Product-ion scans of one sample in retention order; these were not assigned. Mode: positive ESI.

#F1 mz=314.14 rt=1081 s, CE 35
176.76|20
295.80|6
296.89|10
313.84|1000

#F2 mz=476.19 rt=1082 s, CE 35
313.83|1000

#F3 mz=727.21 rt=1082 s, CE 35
278.72|31
286.77|1000
418.70|45
432.52|98
448.06|31
448.81|167
564.62|66
580.78|117
594.05|71
594.68|652

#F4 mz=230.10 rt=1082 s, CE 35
181.82|24
193.84|35
211.73|89
212.82|6
229.77|1000

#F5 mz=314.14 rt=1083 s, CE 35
176.75|18
177.81|6
295.83|8
296.84|12
313.82|1000

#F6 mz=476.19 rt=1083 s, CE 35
313.81|1000

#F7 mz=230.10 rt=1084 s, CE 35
181.88|20
193.79|37
211.77|75
229.77|1000

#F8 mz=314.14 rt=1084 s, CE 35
176.72|20
268.89|6
295.94|8
296.91|16
313.80|1000

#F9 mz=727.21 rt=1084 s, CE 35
278.82|52
286.84|1000
418.87|41
432.58|78
448.68|178
564.52|58
580.66|139
594.68|633
708.73|34

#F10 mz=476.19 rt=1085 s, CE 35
313.83|1000

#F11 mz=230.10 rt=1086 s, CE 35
181.82|19
193.85|31
211.74|86
229.78|1000

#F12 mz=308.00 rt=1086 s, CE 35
265.68|30
289.74|7
307.73|1000

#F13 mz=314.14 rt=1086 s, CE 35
176.73|23
268.86|6
296.06|15
296.87|24
313.81|1000

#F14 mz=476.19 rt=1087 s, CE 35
313.85|1000

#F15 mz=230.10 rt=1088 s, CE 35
181.82|24
193.83|37
211.77|94
229.75|1000

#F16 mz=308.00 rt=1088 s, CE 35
265.65|33
289.73|9
307.73|1000

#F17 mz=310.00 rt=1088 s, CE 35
267.75|30
281.86|6
291.89|8
309.68|1000

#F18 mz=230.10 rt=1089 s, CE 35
181.84|22
193.80|36
211.72|90
229.78|1000

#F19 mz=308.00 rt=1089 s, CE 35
244.88|2
265.62|31
266.74|2
271.92|1
279.82|8
287.23|1
289.79|8
290.75|1
307.65|1000

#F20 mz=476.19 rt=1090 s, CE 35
313.88|1000

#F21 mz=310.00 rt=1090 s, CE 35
267.65|29
281.92|5
309.71|1000

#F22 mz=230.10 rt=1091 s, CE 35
181.83|23
193.79|36
211.77|80
229.79|1000

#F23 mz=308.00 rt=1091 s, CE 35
265.64|28
279.71|5
289.83|9
307.69|1000

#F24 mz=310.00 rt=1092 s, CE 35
267.73|29
291.81|11
309.71|1000

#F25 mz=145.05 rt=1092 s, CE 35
88.93|54
126.74|1000

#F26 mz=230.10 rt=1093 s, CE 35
181.77|25
193.76|37
211.77|90
212.87|4
229.71|1000

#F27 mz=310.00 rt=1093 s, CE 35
267.64|29
281.86|7
291.84|7
309.70|1000

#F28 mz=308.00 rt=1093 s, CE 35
265.70|32
279.85|6
289.83|9
307.70|1000

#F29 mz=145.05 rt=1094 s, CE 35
126.68|11
144.69|1000

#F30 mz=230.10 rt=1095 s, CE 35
181.85|22
193.87|40
211.76|86
229.77|1000

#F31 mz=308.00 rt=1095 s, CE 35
265.72|29
279.78|5
289.92|10
307.67|1000

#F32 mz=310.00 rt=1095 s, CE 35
267.62|31
281.72|6
291.95|7
309.71|1000

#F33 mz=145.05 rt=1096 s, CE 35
126.74|11
144.69|1000

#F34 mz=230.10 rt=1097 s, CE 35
181.83|22
193.88|34
211.76|79
212.79|6
229.81|1000

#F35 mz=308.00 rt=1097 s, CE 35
265.67|27
279.80|6
289.82|11
307.68|1000

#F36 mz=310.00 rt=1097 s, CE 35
267.75|30
281.80|7
291.80|6
309.68|1000

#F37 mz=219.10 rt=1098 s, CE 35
190.82|10
200.83|5
218.81|1000

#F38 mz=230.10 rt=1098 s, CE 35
181.83|24
193.84|36
211.78|80
229.74|1000

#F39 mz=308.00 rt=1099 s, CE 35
265.61|29
279.72|7
289.77|6
307.74|1000

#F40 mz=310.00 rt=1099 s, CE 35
267.65|27
281.86|5
291.91|10
309.69|1000

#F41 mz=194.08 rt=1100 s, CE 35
165.87|32
193.82|1000

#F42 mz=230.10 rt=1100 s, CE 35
181.87|23
193.82|44
211.79|84
229.75|1000

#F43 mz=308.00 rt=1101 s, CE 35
265.65|31
289.86|8
307.68|1000

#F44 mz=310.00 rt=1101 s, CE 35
267.72|26
281.82|5
291.97|5
309.72|1000

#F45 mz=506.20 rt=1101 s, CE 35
206.83|42
257.92|45
343.86|1000

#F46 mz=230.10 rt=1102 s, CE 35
181.82|21
193.82|38
211.74|82
212.85|6
229.75|1000

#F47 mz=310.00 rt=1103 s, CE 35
267.71|33
291.83|8
309.68|1000

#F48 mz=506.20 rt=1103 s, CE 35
206.87|42
257.83|34
343.90|1000

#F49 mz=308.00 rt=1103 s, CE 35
265.73|31
279.76|7
289.85|9
307.69|1000

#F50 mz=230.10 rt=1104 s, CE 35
181.85|20
193.82|37
211.79|84
229.73|1000

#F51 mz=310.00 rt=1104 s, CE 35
267.65|33
281.79|6
291.92|9
309.72|1000

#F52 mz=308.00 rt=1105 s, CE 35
265.74|31
279.85|6
289.74|6
307.72|1000

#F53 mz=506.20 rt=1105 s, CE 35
206.86|41
257.91|43
343.86|1000
505.81|43

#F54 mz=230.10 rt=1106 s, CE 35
181.84|20
193.81|38
211.78|89
229.75|1000

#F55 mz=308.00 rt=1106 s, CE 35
265.69|26
279.80|5
289.75|11
307.73|1000

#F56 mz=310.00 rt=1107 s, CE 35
267.65|33
281.86|5
309.71|1000

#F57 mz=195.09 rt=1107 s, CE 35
194.79|1000

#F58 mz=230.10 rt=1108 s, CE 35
181.84|22
193.77|37
211.81|86
229.77|1000

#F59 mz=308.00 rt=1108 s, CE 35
243.75|2
261.96|1
265.63|35
272.93|2
279.77|5
289.75|7
290.76|3
307.66|1000

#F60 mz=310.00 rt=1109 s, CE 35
267.70|30
281.82|7
291.81|7
309.71|1000

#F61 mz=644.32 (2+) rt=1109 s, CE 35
294.82|146
324.64|58
412.05|55
456.49|163
471.96|73
553.54|54
625.95|39
643.97|74
813.91|1000
814.92|253

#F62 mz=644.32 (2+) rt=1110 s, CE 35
294.72|150
412.02|90
456.05|81
456.73|115
472.19|82
553.90|70
627.20|57
644.04|146
813.90|1000
814.99|174

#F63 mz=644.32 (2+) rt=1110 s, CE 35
294.76|219
412.13|102
455.99|83
456.62|195
457.63|70
471.93|104
554.08|139
813.30|102
813.95|1000
814.89|973

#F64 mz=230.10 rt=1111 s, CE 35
181.86|22
193.90|36
211.76|87
212.79|6
229.79|1000

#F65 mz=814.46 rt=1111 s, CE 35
574.09|147
633.87|1000

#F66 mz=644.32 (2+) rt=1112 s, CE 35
294.64|119
324.60|93
411.98|51
455.89|64
456.58|129
472.02|75
553.65|52
813.20|77
813.89|1000
814.94|133

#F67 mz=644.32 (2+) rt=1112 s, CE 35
294.66|192
324.73|64
412.03|74
456.53|203
457.53|56
472.04|70
554.21|86
813.11|49
813.88|1000
814.90|755

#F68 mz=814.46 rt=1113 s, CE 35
574.14|147
633.89|1000

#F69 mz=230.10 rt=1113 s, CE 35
181.76|24
193.83|40
211.76|77
212.90|6
229.78|1000

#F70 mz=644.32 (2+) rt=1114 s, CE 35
294.68|125
324.71|83
412.03|73
456.65|137
471.94|74
553.98|62
644.08|74
813.22|87
813.90|1000
815.11|122

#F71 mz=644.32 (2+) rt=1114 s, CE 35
294.66|221
324.58|74
412.02|71
456.35|225
471.97|96
554.23|105
644.02|48
813.25|155
813.93|1000
814.90|844

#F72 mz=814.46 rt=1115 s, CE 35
574.09|160
633.91|1000

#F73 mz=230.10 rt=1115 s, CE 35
181.79|21
193.79|37
211.79|76
212.88|5
229.75|1000

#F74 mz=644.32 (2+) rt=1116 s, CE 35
294.67|197
456.34|198
471.84|78
553.79|88
554.59|54
626.95|50
643.97|98
813.21|77
813.90|1000
814.97|393

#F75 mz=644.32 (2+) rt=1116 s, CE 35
294.70|197
324.83|57
412.01|70
456.48|181
457.63|51
471.96|67
554.38|81
644.11|49
813.91|1000
814.86|777

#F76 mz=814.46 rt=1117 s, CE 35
574.08|147
633.87|1000
814.73|30

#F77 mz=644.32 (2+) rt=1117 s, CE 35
294.68|171
456.48|144
457.56|74
472.99|75
554.53|74
626.82|102
813.39|147
814.03|466
814.85|1000
815.80|252

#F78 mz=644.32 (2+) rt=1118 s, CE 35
294.79|206
324.72|92
456.10|168
471.93|110
553.48|105
554.18|95
644.01|154
813.30|228
813.93|1000
814.87|505

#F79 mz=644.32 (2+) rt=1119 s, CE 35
294.68|207
412.03|68
456.43|208
457.61|75
471.96|78
473.10|63
553.97|64
644.19|65
813.92|918
814.88|1000

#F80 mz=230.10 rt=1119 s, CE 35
181.82|19
193.81|33
211.74|77
212.84|5
229.76|1000

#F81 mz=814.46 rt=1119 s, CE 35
574.19|141
633.36|78
633.96|1000
814.81|98

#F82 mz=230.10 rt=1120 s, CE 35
181.86|20
193.83|33
211.72|77
212.78|5
229.79|1000

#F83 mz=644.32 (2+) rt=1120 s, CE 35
294.71|273
456.47|228
471.78|91
554.05|161
626.12|331
627.11|184
635.01|97
644.10|426
813.84|1000
814.81|929

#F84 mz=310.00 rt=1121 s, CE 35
267.71|32
291.82|8
309.71|1000

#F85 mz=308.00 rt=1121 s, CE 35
265.62|26
279.76|7
289.76|7
307.75|1000

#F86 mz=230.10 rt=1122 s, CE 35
181.85|23
193.81|41
211.80|89
229.77|1000

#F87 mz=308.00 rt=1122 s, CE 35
265.66|30
279.86|5
289.72|8
307.74|1000

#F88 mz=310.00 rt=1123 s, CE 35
267.74|30
281.83|7
291.82|6
309.70|1000

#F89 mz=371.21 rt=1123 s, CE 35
128.75|241
132.87|49
146.72|235
190.81|207
208.79|1000
240.11|63
240.73|114
258.65|614
352.75|311
353.87|47

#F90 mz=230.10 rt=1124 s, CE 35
181.86|22
193.81|34
211.77|82
212.87|5
229.76|1000

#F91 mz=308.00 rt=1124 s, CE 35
265.61|26
279.77|6
289.83|9
307.72|1000

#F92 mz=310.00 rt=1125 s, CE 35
267.65|27
281.82|9
291.92|10
309.68|1000

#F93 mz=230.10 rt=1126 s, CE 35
181.83|24
193.84|37
211.82|85
229.74|1000

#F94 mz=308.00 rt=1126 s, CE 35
265.69|28
279.79|6
289.91|7
307.70|1000

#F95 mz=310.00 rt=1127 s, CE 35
267.69|31
281.70|6
291.94|9
309.70|1000

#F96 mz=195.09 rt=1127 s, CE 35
100.93|1
106.94|1
126.93|1
138.83|1
146.90|1
148.97|1
166.85|3
176.90|3
181.07|1
194.76|1000

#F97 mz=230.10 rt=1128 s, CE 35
181.80|24
193.79|37
211.78|85
229.78|1000

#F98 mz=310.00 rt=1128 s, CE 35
267.67|29
291.87|8
309.67|1000

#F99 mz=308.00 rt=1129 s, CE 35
265.71|30
279.74|6
289.72|8
307.69|1000

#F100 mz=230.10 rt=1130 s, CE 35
181.78|23
193.86|34
211.74|85
229.76|1000

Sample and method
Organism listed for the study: Solanum lycopersicum
Instrument: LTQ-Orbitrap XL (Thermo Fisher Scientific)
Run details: cultivar: Micro-Tom; dev stage: stage 1 fruit; tissue: fruit
Data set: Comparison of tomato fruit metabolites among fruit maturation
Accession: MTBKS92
